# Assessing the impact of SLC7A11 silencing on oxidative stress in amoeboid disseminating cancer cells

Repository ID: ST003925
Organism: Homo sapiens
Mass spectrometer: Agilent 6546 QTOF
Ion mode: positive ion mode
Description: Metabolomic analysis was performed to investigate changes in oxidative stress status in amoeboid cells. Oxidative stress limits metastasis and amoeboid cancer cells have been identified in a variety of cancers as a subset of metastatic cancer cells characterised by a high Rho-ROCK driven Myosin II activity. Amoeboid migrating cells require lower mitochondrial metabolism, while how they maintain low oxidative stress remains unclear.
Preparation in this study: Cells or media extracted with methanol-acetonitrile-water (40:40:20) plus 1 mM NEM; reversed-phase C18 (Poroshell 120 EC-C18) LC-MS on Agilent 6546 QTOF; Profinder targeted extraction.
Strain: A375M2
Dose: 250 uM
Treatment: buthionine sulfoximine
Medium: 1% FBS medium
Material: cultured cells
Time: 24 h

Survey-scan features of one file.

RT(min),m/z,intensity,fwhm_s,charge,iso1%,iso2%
14.68,523.176,2.5e4,5,1,27,-
14.68,299.108,5.8e3,6,-,-,-
14.69,368.325,2.0e4,5,1,26,-
14.69,632.787,4.8e3,54,-,-,-
14.69,539.150,4.6e3,4,-,-,-
14.71,373.217,6.8e3,12,-,-,-
14.76,676.750,4.5e3,56,-,-,-
14.76,453.185,4.3e3,7,-,-,-
14.78,212.117,1.5e4,5,-,-,-
14.78,313.143,5.2e3,6,-,-,-
14.78,195.090,4.6e3,5,-,-,-
14.79,519.317,4.6e3,9,-,-,-
14.81,329.350,7.9e3,11,-,-,-
14.83,147.079,1.5e4,5,-,-,-
14.83,366.140,1.2e4,6,1,24,-
14.83,191.105,9.2e3,5,-,-,-
14.83,119.085,7.7e3,5,-,-,-
14.83,326.867,6.7e3,166,-,-,-
14.84,550.429,1.1e4,9,1,39,-
14.84,318.278,4.4e3,4,-,-,-
14.88,469.179,5.0e3,5,-,-,-
14.93,271.272,2.0e4,7,1,26,-
14.94,569.359,5.0e3,31,-,-,-
14.96,274.272,2.5e4,5,1,18,-
14.96,211.142,9.8e3,5,-,-,-
14.96,453.207,7.1e3,5,-,-,-
14.99,285.288,1.1e4,7,-,-,-
14.99,296.329,6.1e3,10,-,-,-
14.99,567.275,4.8e3,4,-,-,-
15.01,301.283,1.5e4,7,-,-,-
15.01,240.231,1.3e4,6,-,-,-
15.03,337.356,5.6e3,10,-,-,-
15.03,417.286,5.4e3,8,-,-,-
15.04,377.347,1.3e4,8,1,33,-
15.04,320.329,1.2e4,9,1,27,-
15.04,423.366,7.2e3,5,-,-,-
15.06,230.246,1.6e4,6,1,19,-
15.06,539.150,1.4e4,6,1,34,-
15.06,240.134,7.9e3,6,-,-,-
15.06,218.152,7.6e3,5,-,-,-
15.06,418.876,6.7e3,205,-,-,-
15.06,320.293,5.7e3,5,-,-,-
15.06,475.292,4.1e3,5,-,-,-
15.08,431.195,5.6e3,5,-,-,-
15.08,255.112,5.2e3,7,-,-,-
15.08,208.168,5.1e3,6,-,-,-
15.11,440.861,5.4e3,11,-,-,-
15.14,186.220,1.3e4,6,-,-,-
15.14,261.108,5.2e3,10,-,-,-
15.14,323.145,5.0e3,11,-,-,-
15.14,487.357,4.1e3,40,-,-,-
15.18,500.376,8.7e3,12,1,28,-
15.18,255.278,4.9e3,8,-,-,-
15.19,268.298,7.8e3,7,-,-,-
15.19,252.267,7.0e3,7,-,-,-
15.19,266.282,6.3e3,9,-,-,-
15.19,469.179,6.3e3,6,-,-,-
15.19,283.309,5.7e3,9,-,-,-
15.19,400.199,5.7e3,16,-,-,-
15.19,548.337,5.3e3,11,1,32,-
15.19,241.262,5.1e3,6,-,-,-
15.21,343.293,1.7e4,6,1,33,-
15.21,331.247,1.4e4,6,-,-,-
15.21,240.231,1.4e4,6,-,-,-
15.21,365.275,7.2e3,5,1,32,-
15.21,269.293,6.1e3,8,-,-,-
15.21,397.181,5.4e3,4,-,-,-
15.21,282.903,5.3e3,25,-,-,-
15.23,288.288,1.0e4,6,-,-,-
15.26,399.196,2.3e4,19,-,-,-
15.28,523.177,1.0e4,5,-,-,-
15.29,246.125,4.6e3,5,-,-,-
15.31,339.175,5.2e3,6,-,-,-
15.31,244.261,4.9e3,5,-,-,-
15.34,481.258,4.6e3,150,-,-,-
15.43,250.176,2.0e4,9,1,16,-
15.43,773.270,7.5e3,6,-,-,-
15.43,443.331,5.6e3,63,-,-,-
15.44,397.181,1.7e4,7,1,28,-
15.44,228.230,5.9e3,5,-,-,-
15.44,466.238,4.1e3,4,-,-,-
15.46,353.387,1.1e4,11,1,27,-
15.46,664.198,7.5e3,5,-,-,-
15.48,200.236,2.3e4,6,1,20,-
15.48,441.207,1.1e4,6,1,30,-
15.48,214.927,6.5e3,22,-,-,-
15.49,320.293,6.3e3,5,-,-,-
15.49,414.329,5.1e3,5,-,-,-
15.49,485.232,4.6e3,8,-,-,-
15.51,244.262,1.2e4,6,-,-,-
15.51,555.393,6.8e3,15,-,-,-
15.53,227.124,1.6e4,7,-,-,-
15.53,327.129,1.2e4,6,-,-,-
15.53,261.222,7.5e3,5,-,-,-
15.54,355.379,4.7e3,10,-,-,-
15.54,353.155,4.7e3,6,-,-,-
15.56,301.073,2.4e4,5,1,20,-
15.56,293.145,1.8e4,6,1,22,-
15.56,211.143,1.5e4,6,-,-,-
15.56,279.092,1.1e4,6,1,25,-
15.58,471.217,8.0e3,24,-,-,-
15.58,263.235,6.5e3,19,-,-,-
15.58,318.277,5.4e3,6,-,-,-
15.59,443.230,2.3e4,5,1,30,9
15.59,256.262,5.6e3,4,-,-,-
15.59,320.202,4.1e3,5,-,-,-
15.61,435.151,9.8e3,10,1,27,-
15.61,242.282,6.2e3,5,-,-,-
15.63,426.161,5.6e3,6,-,-,-
15.64,110.008,6.2e3,56,-,-,-
15.68,441.207,5.0e3,5,-,-,-
15.71,626.242,1.2e4,5,1,24,-
15.71,475.390,1.1e4,5,-,-,-
15.71,462.841,5.1e3,93,-,-,-
15.76,469.048,4.1e3,5,-,-,-
15.78,367.134,4.8e3,5,-,-,-
15.78,211.143,4.2e3,5,-,-,-
15.79,431.259,8.3e3,9,-,-,-
15.79,293.145,4.8e3,5,-,-,-
15.81,244.262,6.0e3,4,-,-,-
15.81,356.350,4.7e3,5,-,-,-
15.83,280.862,4.7e3,183,-,-,-
15.83,773.269,4.7e3,7,-,-,-
15.83,346.308,4.5e3,5,-,-,-
15.84,348.849,5.2e3,233,-,-,-
15.86,381.186,9.4e3,9,1,34,-
15.86,324.300,5.8e3,5,-,-,-
15.89,387.319,9.3e3,6,1,24,-
15.89,657.305,8.8e3,16,-,-,-
15.89,387.139,5.9e3,7,-,-,-
15.91,228.267,2.0e4,6,1,21,-
15.91,276.267,1.1e4,6,-,-,-
15.91,467.144,9.3e3,10,-,-,-
15.93,451.170,1.2e4,13,-,-,-
15.93,223.062,5.4e3,6,-,-,-
15.93,207.031,5.1e3,5,-,-,-
15.96,280.262,5.0e3,4,-,-,-
15.96,214.927,4.3e3,9,-,-,-
15.98,391.206,7.2e3,6,1,24,-
15.98,288.920,6.0e3,154,-,-,-
15.98,277.139,4.4e3,11,-,-,-
15.99,773.271,1.3e4,5,1,40,-
15.99,611.242,1.0e4,6,1,28,-
16.01,247.177,6.0e3,7,-,-,-
16.01,225.195,5.5e3,7,-,-,-
16.03,467.153,1.2e4,7,-,-,-
16.03,348.324,4.7e3,4,-,-,-
16.03,255.157,4.3e3,8,-,-,-
16.04,270.277,6.9e3,5,-,-,-
16.08,102.091,2.1e4,7,1,9,-
16.08,272.257,1.5e4,7,1,22,-
16.09,244.226,1.3e4,5,-,-,-
16.09,294.238,6.7e3,7,-,-,-
16.09,172.169,6.1e3,8,-,-,-
16.09,389.182,6.0e3,6,-,-,-
16.09,372.363,4.5e3,28,-,-,-
16.09,405.155,4.1e3,4,-,-,-
16.11,372.308,5.1e3,5,-,-,-
16.11,671.285,4.2e3,5,1,32,-
16.13,402.319,8.1e3,5,-,-,-
16.13,296.181,5.8e3,5,-,-,-
16.14,363.296,1.4e4,5,1,33,-
16.14,341.314,4.8e3,7,-,-,-
16.16,273.108,1.9e4,7,1,18,-
16.18,563.373,9.7e3,17,1,40,-
16.18,210.124,4.8e3,7,-,-,-
16.19,571.369,4.3e3,12,-,-,-
16.21,354.336,4.8e3,48,-,-,-
16.21,478.806,4.7e3,44,-,-,-
16.24,309.083,5.6e3,4,-,-,-
16.24,346.307,5.0e3,5,-,-,-
16.24,476.302,4.2e3,25,-,-,-
16.26,789.245,2.3e4,6,1,38,18
16.26,664.198,9.3e3,9,1,45,21
16.26,790.242,8.6e3,5,1,49,-
16.26,751.288,4.5e3,4,-,-,-
16.28,332.329,1.0e4,12,1,26,-
16.28,342.371,9.9e3,5,-,-,-
16.29,337.124,5.8e3,8,-,-,-
16.31,538.249,1.1e4,6,1,30,-
16.31,146.972,8.5e3,58,-,-,-
16.33,271.281,5.5e3,5,-,-,-
16.34,270.278,1.6e4,5,-,-,-
16.34,544.338,4.6e3,8,1,42,-
16.36,455.222,1.3e4,9,1,31,-
16.36,486.164,1.1e4,5,1,21,-
16.38,242.915,1.1e4,298,-,-,-
16.38,484.822,5.3e3,144,-,-,-
16.39,402.150,6.6e3,4,-,-,-
16.39,377.044,4.7e3,5,-,-,-
16.41,308.184,2.0e4,6,1,27,-
16.41,342.371,1.3e4,6,-,-,-
16.41,402.356,1.2e4,20,1,31,-
16.41,330.164,4.7e3,5,-,-,-
16.41,556.395,4.6e3,13,-,-,-
16.43,341.387,9.1e3,29,-,-,-
16.44,310.157,7.6e3,6,-,-,-
16.44,258.241,4.9e3,5,-,-,-
16.46,340.356,1.6e4,5,1,34,-
16.46,302.304,9.8e3,5,-,-,-
